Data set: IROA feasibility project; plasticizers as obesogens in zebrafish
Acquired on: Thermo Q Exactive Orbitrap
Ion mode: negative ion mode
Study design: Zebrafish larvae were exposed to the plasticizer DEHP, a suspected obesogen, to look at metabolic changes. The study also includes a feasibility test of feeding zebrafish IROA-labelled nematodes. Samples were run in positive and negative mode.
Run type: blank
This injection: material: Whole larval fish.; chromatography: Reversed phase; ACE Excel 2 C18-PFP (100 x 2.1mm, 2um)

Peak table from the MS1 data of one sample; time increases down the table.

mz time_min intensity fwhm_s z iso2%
291.044 8.50 1.8e4 1 - -
385.026 8.50 2.4e4 2 - -
257.934 8.51 5.0e4 3 - -
157.802 8.51 2.7e4 2 - -
509.137 8.51 1.3e5 2 1 -
736.211 8.51 8.0e4 2 - -
231.721 8.51 7.6e4 1 - -
525.101 8.51 6.2e4 2 - -
159.006 8.51 4.4e4 2 - -
758.187 8.51 3.9e4 2 - -
317.038 8.51 3.7e4 3 - -
330.059 8.51 3.3e4 1 - -
138.031 8.51 3.2e4 1 - -
158.216 8.51 3.0e4 2 - -
742.227 8.51 1.1e5 1 1 -
344.058 8.51 1.0e5 2 - -
362.040 8.51 6.5e4 3 - -
232.457 8.51 5.4e4 2 - -
132.030 8.51 5.1e4 1 - -
531.116 8.51 4.1e4 2 - -
352.040 8.51 3.7e4 3 - -
198.895 8.51 2.9e4 2 - -
764.212 8.51 2.1e4 2 - -
232.451 8.52 1.2e5 2 - -
549.125 8.52 7.4e4 2 - -
241.961 8.52 6.4e4 3 - -
73.065 8.52 3.3e4 1 - -
340.015 8.52 1.7e4 3 - -
93.007 8.52 4.6e4 84 - -
146.025 8.52 2.7e4 5 - -
384.022 8.52 1.4e5 3 - -
503.122 8.52 7.1e4 2 - -
292.036 8.52 5.9e4 3 - -
167.035 8.52 4.3e4 2 - -
144.992 8.52 2.6e4 3 - -
92.025 8.53 5.6e4 5 - -
123.045 8.53 4.0e4 2 - -
160.842 8.53 2.0e5 1 - -
162.839 8.53 1.7e5 1 - -
107.036 8.53 5.0e4 18 - -
108.020 8.53 4.5e4 6 - -
107.025 8.53 4.1e4 17 - -
452.008 8.53 3.0e4 2 - -
95.025 8.53 2.5e4 23 - -
306.007 8.53 2.2e4 3 - -
154.062 8.53 1.8e4 6 - -
458.026 8.53 1.8e4 1 - -
164.836 8.54 5.1e4 1 - -
390.039 8.54 4.9e4 2 - -
152.047 8.54 4.6e4 14 - -
110.036 8.54 3.9e4 31 - -
170.871 8.54 3.3e4 2 - -
126.881 8.54 2.6e4 1 - -
170.834 8.54 2.2e4 1 - -
172.868 8.54 2.1e4 1 - -
175.062 8.54 2.0e4 2 - -
128.878 8.54 1.9e4 1 - -
168.836 8.54 1.9e4 1 - -
129.030 8.54 1.8e4 16 - -
132.057 8.54 1.7e4 13 - -
110.970 8.54 3.9e4 18 - -
75.008 8.54 2.0e4 27 - -
305.124 8.54 1.9e4 2 - -
361.224 8.55 4.2e4 3 1 -
130.984 8.56 1.7e4 87 - -
121.030 8.56 1.4e5 3 - -
156.975 8.56 4.9e4 26 - -
226.928 8.56 2.3e4 81 - -
180.900 8.56 2.0e4 87 - -
257.034 8.57 5.1e4 2 1 -
329.160 8.57 4.2e4 2 1 -
263.051 8.57 3.6e4 2 - -
365.137 8.57 2.8e4 2 1 19
103.014 8.58 2.7e4 50 - -
130.965 8.58 2.0e4 87 - -
241.107 8.59 4.3e4 2 - -
92.025 8.59 3.9e4 4 - -
317.161 8.59 3.7e4 5 1 -
192.018 8.59 3.3e4 2 2 -
273.098 8.59 3.0e4 4 - -
240.928 8.60 1.8e4 52 - -
154.974 8.60 1.7e4 32 - -
94.925 8.61 1.7e4 74 - -
317.123 8.61 7.8e4 2 1 -
271.118 8.61 4.1e4 2 1 -
152.978 8.61 3.5e4 56 - -
307.094 8.61 2.9e4 2 1 37
155.071 8.61 1.8e4 6 - -
304.914 8.62 7.4e4 87 - -
102.949 8.62 1.9e4 88 - -
273.134 8.62 1.8e4 3 - -
168.989 8.62 1.7e4 32 - -
175.097 8.63 5.3e4 10 - -
229.107 8.63 4.2e4 5 1 -
164.957 8.63 7.5e4 88 - -
440.888 8.63 2.0e4 86 - -
160.976 8.63 1.8e4 87 - -
176.960 8.64 4.0e4 88 - -
90.998 8.64 2.3e4 15 - -
92.025 8.64 3.9e4 2 - -
112.979 8.64 2.0e4 12 - -
441.247 8.64 4.1e4 2 - -
433.227 8.64 4.0e4 2 1 -
172.942 8.64 2.2e4 17 - -
220.939 8.64 1.7e4 13 - -
85.004 8.65 1.8e5 7 - -
215.093 8.65 4.1e4 3 - -
78.958 8.65 1.8e4 12 - -
275.000 8.65 1.7e4 2 - -
361.223 8.66 6.4e4 2 1 -
198.086 8.66 6.0e4 2 - -
259.119 8.67 2.0e4 6 - -
363.167 8.67 1.7e4 2 - -
92.025 8.68 4.7e4 6 - -
84.990 8.68 2.9e4 63 - -
213.077 8.69 3.3e4 2 1 -
449.169 8.69 8.4e4 3 1 -
305.161 8.69 2.4e4 3 - -
403.163 8.70 6.5e4 3 1 -
228.994 8.70 3.5e4 23 - -
241.108 8.71 7.8e4 3 1 -
305.124 8.71 5.2e4 2 1 -
295.095 8.71 2.4e4 2 1 -
204.973 8.71 2.8e4 2 - -
145.087 8.71 2.7e4 4 - -
387.203 8.72 1.7e4 3 - -
243.087 8.72 1.7e4 3 - -
361.224 8.73 1.6e5 3 1 4
257.103 8.74 5.8e4 2 1 -
92.928 8.74 2.6e4 25 - -
217.108 8.74 5.3e4 3 1 -
239.093 8.74 5.2e4 2 1 -
293.079 8.74 4.0e4 2 1 34
273.098 8.74 2.3e4 2 - -
287.114 8.74 1.9e4 5 - -
239.054 8.74 3.3e4 5 1 -
261.135 8.74 3.2e4 3 - -
187.097 8.74 3.0e4 11 - -
158.979 8.75 1.1e5 89 - -
127.077 8.75 3.1e4 6 - -
229.107 8.75 2.6e4 3 - -
182.989 8.76 1.6e5 26 - -
333.154 8.76 2.4e4 3 1 -
112.989 8.76 6.5e4 5 - -
481.265 8.76 1.9e4 2 1 -
175.959 8.77 1.0e5 88 - -
317.161 8.77 2.8e4 3 - -
274.070 8.78 2.5e4 2 - -
92.025 8.79 4.2e4 3 - -
176.952 8.79 2.4e4 88 - -
157.087 8.79 4.4e4 15 - -
457.230 8.79 3.3e4 2 1 -
465.246 8.79 3.1e4 2 - -
78.958 8.80 2.0e4 23 - -
227.092 8.80 2.3e4 3 - -
481.265 8.82 1.9e4 2 - -
387.203 8.83 2.8e4 3 1 -
317.196 8.83 2.2e4 2 - -
219.893 8.83 2.2e4 52 - -
159.979 8.83 1.8e4 87 - -
347.135 8.83 2.6e4 2 1 -
305.161 8.84 4.4e4 2 - -
155.071 8.84 4.0e4 3 - -
185.082 8.84 3.6e4 3 - -
90.998 8.84 2.2e4 4 - -
113.061 8.84 2.1e4 4 - -
88.003 8.85 9.2e4 2 - -
292.030 8.85 2.5e4 2 - -
294.029 8.85 2.1e4 2 - -
198.086 8.85 1.4e5 2 1 -
199.043 8.85 3.3e4 2 - -
213.114 8.85 2.7e4 2 - -
228.098 8.85 1.8e4 2 - -
289.166 8.85 1.7e4 3 - -
300.901 8.86 1.8e4 87 - -
201.077 8.87 1.1e5 2 1 -
112.998 8.87 7.7e4 44 - -
200.128 8.88 6.8e4 2 1 -
529.262 8.88 2.1e4 2 1 -
537.281 8.88 1.9e4 2 - -
112.989 8.88 6.2e4 31 - -
201.114 8.88 4.0e4 3 1 -
92.025 8.88 3.9e4 4 - -
88.003 8.89 7.7e4 8 - -
259.119 8.89 2.6e4 3 - -
317.196 8.89 2.3e4 2 1 -
271.118 8.89 1.9e4 5 - -
243.946 8.89 1.8e4 87 - -
261.135 8.90 1.5e5 2 1 -
317.123 8.90 2.7e4 3 1 -
135.045 8.90 2.1e4 3 - -
307.094 8.90 1.7e4 2 - -
310.930 8.90 8.2e4 87 - -
467.210 8.90 1.9e4 2 - -
453.246 8.91 1.3e5 2 - -
445.227 8.91 1.1e5 2 1 -
437.212 8.91 3.3e4 2 1 -
452.243 8.91 2.5e4 2 - -
475.229 8.91 1.9e4 2 - -
215.093 8.91 2.8e4 3 - -
